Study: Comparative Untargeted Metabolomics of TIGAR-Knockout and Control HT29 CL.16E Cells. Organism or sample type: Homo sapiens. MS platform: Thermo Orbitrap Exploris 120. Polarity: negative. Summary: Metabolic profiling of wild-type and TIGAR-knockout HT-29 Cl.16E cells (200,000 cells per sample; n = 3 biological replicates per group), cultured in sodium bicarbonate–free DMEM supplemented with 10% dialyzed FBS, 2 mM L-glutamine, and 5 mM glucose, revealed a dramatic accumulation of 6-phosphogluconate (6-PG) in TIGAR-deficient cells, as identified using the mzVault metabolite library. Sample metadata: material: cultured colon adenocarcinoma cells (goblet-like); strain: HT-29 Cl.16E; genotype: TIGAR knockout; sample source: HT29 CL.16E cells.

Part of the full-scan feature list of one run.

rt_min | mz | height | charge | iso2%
0.60 | 203.087 | 3.0e6 | - | -
0.60 | 118.993 | 2.8e6 | - | -
0.60 | 183.005 | 2.8e6 | - | -
0.60 | 799.474 | 2.0e6 | 1 | -
0.60 | 162.982 | 1.6e6 | - | -
0.60 | 591.339 | 1.5e6 | - | -
0.60 | 294.065 | 1.3e6 | - | -
0.60 | 425.258 | 1.3e6 | - | -
0.60 | 441.252 | 1.2e6 | - | -
0.60 | 791.496 | 8.3e5 | - | -
0.60 | 577.324 | 7.9e5 | - | -
0.60 | 403.194 | 7.7e5 | - | -
0.60 | 599.306 | 7.7e5 | - | -
0.60 | 230.997 | 6.6e5 | - | -
0.60 | 347.226 | 6.2e5 | - | -
0.60 | 469.284 | 6.2e5 | - | -
0.60 | 613.321 | 6.0e5 | - | -
0.60 | 423.278 | 6.0e5 | - | -
0.60 | 485.280 | 5.7e5 | - | -
0.60 | 355.195 | 5.6e5 | - | -
0.60 | 211.036 | 5.0e5 | - | -
0.60 | 144.967 | 5.0e5 | - | -
0.60 | 81.296 | 4.6e5 | - | -
0.61 | 417.210 | 4.1e6 | 1 | -
0.61 | 353.215 | 2.4e6 | 1 | -
0.61 | 481.299 | 2.0e6 | 1 | -
0.61 | 182.009 | 1.9e6 | - | -
0.61 | 385.038 | 1.8e6 | 1 | -
0.61 | 277.144 | 1.4e6 | - | -
0.61 | 337.184 | 1.3e6 | - | -
0.61 | 637.360 | 1.3e6 | 1 | -
0.61 | 183.012 | 1.2e6 | - | -
0.61 | 785.458 | 1.1e6 | 1 | -
0.61 | 605.355 | 1.0e6 | - | -
0.61 | 497.294 | 1.0e6 | - | -
0.61 | 439.189 | 8.4e5 | - | -
0.61 | 209.085 | 8.2e5 | - | -
0.61 | 79.957 | 7.7e5 | - | -
0.61 | 79.957 | 7.6e5 | - | -
0.61 | 665.391 | 7.5e5 | - | -
0.61 | 109.942 | 7.1e5 | - | -
0.61 | 96.977 | 5.3e5 | - | -
0.61 | 226.018 | 5.2e5 | - | -
0.61 | 227.830 | 5.1e5 | - | -
0.61 | 645.326 | 4.7e5 | - | -
0.61 | 226.830 | 3.0e6 | - | -
0.61 | 323.169 | 2.6e6 | 1 | 28
0.61 | 475.262 | 2.3e6 | 1 | -
0.61 | 283.137 | 1.8e6 | - | -
0.61 | 461.029 | 1.8e6 | 1 | -
0.61 | 651.376 | 1.5e6 | 1 | -
0.61 | 112.961 | 1.3e6 | - | -
0.61 | 213.964 | 1.2e6 | - | -
0.61 | 623.344 | 1.0e6 | - | -
0.61 | 385.075 | 1.0e6 | - | -
0.61 | 332.174 | 7.8e5 | 2 | -
0.61 | 409.166 | 7.1e5 | - | -
0.61 | 659.342 | 6.1e5 | - | -
0.61 | 119.976 | 4.6e6 | - | -
0.61 | 380.713 | 4.0e6 | - | -
0.61 | 269.122 | 1.8e6 | - | -
0.61 | 283.110 | 1.8e6 | - | -
0.61 | 309.153 | 1.5e6 | 1 | -
0.61 | 351.160 | 1.1e6 | - | -
0.61 | 295.137 | 8.8e5 | - | -
0.61 | 253.810 | 8.1e5 | - | -
0.61 | 281.143 | 7.9e5 | - | -
0.61 | 410.162 | 5.6e5 | - | -
0.61 | 138.020 | 5.3e5 | - | -
0.62 | 112.986 | 4.9e6 | - | -
0.62 | 249.150 | 1.5e6 | - | -
0.62 | 365.139 | 1.0e6 | 1 | -
0.62 | 465.001 | 5.6e5 | - | -
0.62 | 275.169 | 4.5e6 | 1 | -
0.62 | 188.905 | 2.0e6 | - | -
0.62 | 653.301 | 1.4e6 | 1 | -
0.62 | 365.176 | 1.2e6 | - | -
0.62 | 251.096 | 8.8e5 | - | -
0.63 | 242.013 | 2.5e6 | - | -
0.63 | 249.078 | 2.1e6 | 2 | -
0.63 | 236.096 | 7.8e5 | - | -
0.63 | 228.045 | 7.4e5 | - | -
0.63 | 369.043 | 6.9e5 | - | -
0.63 | 262.096 | 6.2e5 | - | -
0.63 | 327.164 | 5.4e5 | - | -
0.63 | 341.179 | 5.1e5 | - | -
0.63 | 241.072 | 3.0e6 | 2 | -
0.63 | 255.088 | 2.5e6 | 2 | -
0.63 | 181.051 | 1.9e6 | - | -
0.63 | 255.106 | 8.3e5 | - | -
0.63 | 511.183 | 5.4e5 | - | -
0.63 | 397.038 | 4.8e5 | - | -
0.64 | 84.951 | 3.8e6 | - | -
0.64 | 519.149 | 7.2e5 | 1 | -
0.64 | 268.130 | 5.6e5 | - | -
0.64 | 76.970 | 3.7e6 | - | -
0.65 | 865.502 | 3.7e6 | 1 | 24
0.65 | 188.039 | 3.4e6 | - | -
0.65 | 207.012 | 2.9e6 | 1 | 5
0.65 | 225.045 | 2.0e6 | - | -
0.65 | 240.056 | 1.2e6 | - | -
0.65 | 483.151 | 9.2e5 | 1 | -
0.65 | 273.134 | 8.3e5 | - | -
0.65 | 388.252 | 6.2e5 | - | -
0.65 | 390.268 | 6.1e5 | - | -
0.65 | 234.064 | 5.2e5 | - | -
0.65 | 243.498 | 5.7e6 | 2 | -
0.65 | 80.965 | 2.4e6 | - | -
0.65 | 367.064 | 7.4e5 | - | -
0.66 | 791.487 | 2.5e6 | 1 | -
0.66 | 204.981 | 2.4e6 | - | -
0.66 | 793.503 | 1.7e6 | 1 | 16
0.66 | 817.503 | 4.6e5 | - | -
0.66 | 182.046 | 1.2e6 | - | -
0.66 | 771.518 | 4.7e5 | - | -
0.67 | 188.039 | 4.8e6 | 1 | 5
0.67 | 773.534 | 2.8e6 | 1 | 13
0.67 | 227.997 | 2.1e6 | - | -
0.68 | 745.503 | 3.4e6 | 1 | 14
0.68 | 717.471 | 8.2e5 | 1 | -
0.68 | 719.488 | 6.7e5 | 1 | 11
0.68 | 110.976 | 5.9e5 | - | -
0.68 | 425.123 | 5.3e5 | 1 | -
0.69 | 204.981 | 5.1e6 | 1 | 4
0.69 | 174.023 | 5.7e5 | - | -
0.69 | 137.024 | 5.7e5 | 1 | -
0.69 | 456.037 | 4.7e5 | 1 | -
0.69 | 339.065 | 5.4e6 | 1 | 5
0.69 | 182.046 | 4.9e6 | 1 | -
0.69 | 161.914 | 1.1e6 | - | -
0.69 | 138.056 | 7.0e5 | - | -
0.69 | 182.021 | 6.4e5 | - | -
0.69 | 476.278 | 4.7e5 | 1 | -
0.70 | 325.158 | 8.0e5 | 1 | -
0.70 | 264.109 | 7.4e5 | 1 | -
0.70 | 328.119 | 4.9e5 | 1 | -
0.70 | 228.026 | 1.7e6 | - | -
0.70 | 293.179 | 1.2e6 | 1 | -
0.70 | 354.108 | 8.5e5 | 1 | -
0.70 | 369.056 | 7.6e5 | 1 | -
0.71 | 133.992 | 8.5e5 | - | -
0.72 | 146.966 | 3.6e6 | - | -
0.72 | 269.139 | 3.4e6 | 1 | -
0.72 | 351.033 | 6.6e5 | 1 | -
0.72 | 373.136 | 6.4e5 | - | -
0.73 | 125.016 | 1.4e6 | 1 | 34
0.73 | 197.001 | 7.6e5 | 1 | 30
0.73 | 557.300 | 6.3e5 | 1 | -
0.74 | 271.228 | 8.0e5 | 1 | -
0.75 | 135.012 | 2.3e6 | 1 | 5
0.75 | 277.145 | 1.1e6 | 1 | -
0.75 | 200.002 | 2.3e6 | - | -
0.75 | 116.929 | 1.8e6 | - | -
0.75 | 79.957 | 7.0e5 | - | -
0.75 | 183.066 | 6.8e5 | - | -
0.75 | 199.061 | 1.9e6 | 1 | -
0.76 | 122.976 | 5.2e6 | - | -
0.76 | 126.905 | 2.3e6 | - | -
0.76 | 745.503 | 1.4e6 | 1 | -
0.76 | 183.967 | 8.2e5 | - | -
0.76 | 276.030 | 7.2e5 | - | -
0.76 | 221.508 | 5.7e5 | - | -
0.76 | 747.518 | 4.5e6 | 1 | 12
0.76 | 140.986 | 7.7e5 | - | -
0.76 | 300.088 | 5.4e5 | 1 | -
0.76 | 349.078 | 5.4e5 | - | -
0.76 | 717.471 | 5.2e5 | 1 | -
0.77 | 719.487 | 1.6e6 | 1 | 8
0.77 | 122.976 | 5.4e6 | - | -
0.77 | 137.941 | 4.1e6 | - | -
0.77 | 162.958 | 1.8e6 | - | -
0.77 | 119.976 | 1.2e6 | - | -
0.77 | 482.294 | 7.3e5 | 1 | -
0.78 | 268.044 | 2.0e6 | 1 | -
0.78 | 109.942 | 7.4e5 | - | -
0.79 | 140.919 | 2.4e6 | - | -
0.79 | 178.844 | 2.0e6 | - | -
0.79 | 284.018 | 5.5e5 | - | -
0.79 | 202.079 | 5.3e6 | 1 | -
0.79 | 203.087 | 1.4e6 | - | -
0.79 | 180.827 | 9.2e5 | - | -
0.79 | 184.823 | 8.6e5 | - | -
0.79 | 595.177 | 6.1e5 | 1 | -
0.79 | 284.974 | 3.0e6 | 1 | 94
0.79 | 142.917 | 2.7e6 | - | -
0.79 | 405.095 | 2.6e6 | 1 | 9
0.79 | 300.948 | 8.2e5 | - | -
0.79 | 302.946 | 5.4e5 | - | -
0.79 | 198.799 | 4.7e5 | - | -
0.80 | 221.022 | 2.2e6 | 1 | 11
0.80 | 180.842 | 1.7e6 | - | -
0.80 | 241.025 | 9.0e5 | - | -
0.80 | 155.071 | 7.7e5 | - | -
0.80 | 258.023 | 6.0e5 | - | -
0.80 | 311.150 | 5.8e5 | - | -
0.80 | 115.004 | 7.2e5 | - | -
0.81 | 99.009 | 1.3e6 | - | -
0.81 | 309.170 | 4.7e5 | - | -
0.81 | 353.048 | 4.2e6 | 1 | 7
0.81 | 206.021 | 7.3e5 | - | -
0.81 | 411.103 | 6.0e5 | - | -
0.81 | 136.948 | 5.2e5 | - | -
0.82 | 122.976 | 4.7e6 | - | -
0.82 | 356.262 | 3.2e6 | 1 | 6
0.82 | 71.014 | 6.7e5 | - | -
0.82 | 403.049 | 5.9e5 | - | -
0.82 | 427.077 | 5.2e5 | - | -
0.82 | 115.040 | 4.0e6 | - | -
0.83 | 354.247 | 2.3e6 | 1 | 5
0.83 | 119.017 | 2.3e6 | 1 | -
0.83 | 151.007 | 7.0e5 | - | -
0.83 | 556.268 | 5.9e5 | - | -
0.83 | 79.957 | 5.1e5 | - | -
0.83 | 342.247 | 1.2e6 | 1 | -
0.84 | 181.051 | 2.1e6 | - | -
0.84 | 534.285 | 5.7e5 | 1 | -
0.84 | 76.970 | 4.7e6 | - | -
0.84 | 251.142 | 2.2e6 | 1 | -
0.84 | 447.134 | 1.9e6 | 1 | -
0.84 | 221.082 | 7.4e5 | - | -
0.85 | 211.036 | 4.2e6 | 1 | -
0.85 | 472.219 | 3.4e6 | 1 | 7
0.85 | 211.000 | 8.5e5 | - | -
0.85 | 196.017 | 1.2e6 | 1 | 38
0.85 | 198.513 | 1.1e6 | 2 | -
0.86 | 139.076 | 5.2e6 | - | -
0.86 | 299.142 | 2.5e6 | 1 | -
0.86 | 119.017 | 2.2e6 | - | -
0.86 | 420.016 | 1.0e6 | - | -
0.86 | 183.967 | 1.0e6 | - | -
0.87 | 129.019 | 7.2e5 | - | -
0.87 | 114.958 | 4.6e5 | - | -
0.87 | 388.155 | 4.1e6 | 1 | 5
0.87 | 327.233 | 1.1e6 | 1 | -
0.88 | 236.105 | 2.5e6 | 1 | -
0.88 | 221.155 | 1.4e6 | 1 | -
0.88 | 375.099 | 6.8e5 | 1 | -
0.88 | 373.102 | 6.0e5 | - | -
0.88 | 538.411 | 8.9e5 | 1 | -
0.88 | 433.332 | 8.1e5 | 1 | -
0.89 | 209.095 | 6.7e5 | - | -
0.90 | 181.051 | 1.2e6 | - | -
0.90 | 178.844 | 8.7e5 | - | -
0.90 | 121.030 | 9.5e5 | - | -
0.90 | 183.967 | 9.4e5 | - | -
0.90 | 303.233 | 8.2e5 | 1 | -
0.91 | 409.311 | 8.4e5 | 1 | -
0.91 | 311.296 | 6.2e5 | - | -
0.92 | 213.052 | 3.7e6 | 1 | -
0.92 | 140.919 | 1.2e6 | - | -
0.92 | 172.958 | 5.1e5 | - | -
0.93 | 137.941 | 4.9e6 | - | -
0.93 | 981.207 | 7.1e5 | 1 | -
0.93 | 385.253 | 5.7e5 | 1 | -
0.93 | 869.177 | 5.4e5 | - | -
0.93 | 96.962 | 4.8e5 | - | -
0.93 | 917.195 | 1.2e6 | 1 | -
0.93 | 641.365 | 6.7e5 | 1 | -
0.93 | 215.093 | 6.0e5 | - | -
0.93 | 177.031 | 4.8e5 | - | -
0.93 | 789.170 | 3.9e6 | 1 | 6
0.93 | 853.182 | 2.2e6 | 1 | 9
0.93 | 165.041 | 1.2e6 | - | -
0.93 | 805.165 | 1.0e6 | 1 | -
0.94 | 725.158 | 5.4e6 | 1 | 4
0.94 | 677.140 | 1.5e6 | 1 | 17
0.94 | 199.061 | 1.3e6 | - | -
0.94 | 741.153 | 1.2e6 | 1 | -
0.94 | 313.079 | 6.7e5 | - | -
0.94 | 699.134 | 6.6e5 | - | -
0.94 | 250.145 | 6.0e5 | - | -
0.94 | 763.146 | 5.1e5 | - | -
0.94 | 661.145 | 5.5e6 | 1 | 6
0.94 | 223.028 | 2.8e6 | - | -
0.94 | 269.249 | 1.8e6 | 1 | -
0.94 | 239.060 | 1.7e6 | 1 | -
0.94 | 91.022 | 1.1e6 | - | -
0.94 | 366.030 | 1.1e6 | 1 | 43
0.94 | 267.233 | 8.6e5 | - | -
0.94 | 170.997 | 7.8e5 | - | -
0.94 | 164.955 | 6.5e5 | - | -
0.94 | 149.010 | 6.0e5 | - | -
0.95 | 119.017 | 2.7e6 | - | -
0.95 | 279.233 | 2.6e6 | 1 | -
0.95 | 116.929 | 2.1e6 | - | -
0.95 | 613.128 | 1.0e6 | 1 | -
0.95 | 635.121 | 7.5e5 | - | -
0.95 | 224.028 | 5.0e5 | - | -
0.95 | 297.047 | 5.0e5 | - | -
0.95 | 597.133 | 4.7e6 | 1 | 16
0.95 | 535.132 | 1.3e6 | 1 | -
0.95 | 99.009 | 8.4e5 | - | -
0.95 | 212.012 | 7.2e5 | - | -
0.95 | 244.138 | 6.2e5 | - | -
0.95 | 515.126 | 5.8e5 | - | -
0.95 | 96.976 | 4.9e5 | - | -
0.96 | 533.120 | 2.9e6 | 1 | -
0.96 | 112.961 | 1.3e6 | - | -
0.96 | 605.406 | 9.7e5 | 1 | -
0.96 | 471.120 | 9.5e5 | 1 | -
0.96 | 571.150 | 6.2e5 | - | -
0.96 | 549.115 | 5.7e5 | - | -
0.96 | 451.113 | 5.4e5 | - | -
0.96 | 635.162 | 4.8e5 | - | -
0.96 | 122.976 | 4.5e6 | - | -
0.96 | 277.181 | 7.0e5 | 1 | -
0.96 | 357.149 | 6.0e5 | 1 | -
0.97 | 253.217 | 2.8e6 | 1 | 20
0.97 | 202.079 | 2.4e6 | - | -
0.97 | 341.269 | 1.2e6 | 1 | -
0.97 | 342.247 | 8.0e5 | 1 | -
0.97 | 241.217 | 5.5e6 | 1 | -
0.97 | 697.392 | 1.9e6 | 1 | 10
0.97 | 152.035 | 1.7e6 | - | -
0.98 | 76.970 | 4.7e6 | - | -
0.98 | 119.017 | 2.3e6 | - | -
0.98 | 165.019 | 1.3e6 | - | -
0.98 | 443.247 | 5.7e5 | - | -
0.98 | 253.123 | 5.3e5 | - | -
0.98 | 468.288 | 7.7e5 | 1 | -
0.99 | 121.030 | 8.4e5 | - | -
0.99 | 135.971 | 5.5e5 | - | -
0.99 | 71.014 | 5.7e5 | - | -
0.99 | 279.969 | 5.6e5 | - | -
1.00 | 80.965 | 1.2e6 | - | -
1.00 | 205.160 | 1.0e6 | 1 | -
1.00 | 213.186 | 5.5e5 | - | -
1.01 | 183.060 | 6.7e5 | - | -
1.01 | 284.223 | 4.6e5 | - | -
1.01 | 232.968 | 2.1e6 | 1 | 37
1.01 | 343.170 | 9.7e5 | 1 | -
1.02 | 157.123 | 2.3e6 | - | -
1.02 | 228.007 | 1.2e6 | 1 | -
1.02 | 80.965 | 1.9e6 | - | -
1.02 | 271.076 | 4.9e5 | - | -
1.02 | 199.170 | 3.4e6 | 1 | -
1.02 | 220.029 | 1.2e6 | 1 | -
1.02 | 541.190 | 9.9e5 | 1 | 33
1.02 | 381.191 | 9.6e5 | - | -
1.02 | 437.240 | 6.1e5 | - | -
1.03 | 137.941 | 5.2e6 | - | -
1.03 | 157.123 | 4.7e6 | 1 | -
1.03 | 410.221 | 3.1e6 | 1 | 28
1.03 | 116.929 | 2.9e6 | - | -
1.03 | 336.327 | 2.4e6 | 1 | -
1.03 | 555.273 | 1.5e6 | 1 | -
1.03 | 248.035 | 8.8e5 | - | -
1.03 | 346.117 | 6.2e5 | - | -
1.03 | 398.104 | 6.1e5 | - | -
1.03 | 359.546 | 5.5e5 | - | -
1.03 | 301.166 | 5.2e5 | - | -
1.03 | 417.250 | 5.0e5 | - | -
1.03 | 76.970 | 5.5e6 | - | -
1.03 | 297.244 | 1.9e6 | 1 | -
1.03 | 519.252 | 1.8e6 | 1 | 21
1.03 | 181.051 | 1.6e6 | - | -
1.03 | 208.065 | 1.0e6 | - | -
1.03 | 268.130 | 9.9e5 | 1 | -
1.03 | 157.051 | 9.6e5 | - | -
1.03 | 515.351 | 9.0e5 | 1 | 32
1.03 | 152.035 | 7.5e5 | - | -
1.03 | 140.986 | 7.4e5 | - | -
1.03 | 171.066 | 6.8e5 | - | -
1.03 | 479.278 | 6.1e5 | - | -
1.03 | 277.014 | 6.0e5 | - | -
1.03 | 323.116 | 5.5e5 | - | -
1.03 | 255.088 | 5.0e5 | - | -
1.03 | 503.281 | 4.9e5 | - | -
1.03 | 119.035 | 4.6e5 | - | -
1.03 | 309.175 | 4.6e5 | - | -
1.04 | 289.102 | 5.0e6 | 1 | 4
1.04 | 255.114 | 3.2e6 | 1 | -
1.04 | 202.079 | 2.8e6 | 1 | -
1.04 | 119.017 | 2.8e6 | - | -
1.04 | 310.141 | 2.7e6 | 1 | -
1.04 | 241.119 | 2.4e6 | 1 | -
1.04 | 282.280 | 1.5e6 | 1 | -
1.04 | 335.186 | 1.4e6 | 1 | -
1.04 | 447.090 | 1.1e6 | - | -
1.04 | 85.029 | 1.0e6 | - | -
1.04 | 331.267 | 1.0e6 | 1 | -
1.04 | 352.321 | 1.0e6 | 1 | -
1.04 | 226.036 | 1.0e6 | - | -
1.04 | 479.374 | 9.9e5 | 1 | -
1.04 | 186.077 | 9.8e5 | - | -
1.04 | 95.976 | 9.4e5 | - | -
1.04 | 203.087 | 9.3e5 | - | -
1.04 | 109.942 | 9.0e5 | - | -
1.04 | 293.180 | 6.4e5 | - | -
1.04 | 337.206 | 5.8e5 | 1 | -
1.04 | 201.077 | 5.7e5 | - | -
1.04 | 187.097 | 5.3e5 | - | -
1.04 | 381.231 | 5.2e5 | - | -
1.04 | 187.061 | 5.1e5 | - | -
1.04 | 230.004 | 4.7e5 | - | -
1.04 | 281.249 | 3.2e6 | 1 | -
1.04 | 269.212 | 3.2e6 | 1 | -
1.04 | 192.049 | 2.7e6 | 1 | -
1.04 | 80.974 | 2.2e6 | - | -
1.04 | 256.192 | 1.7e6 | - | -
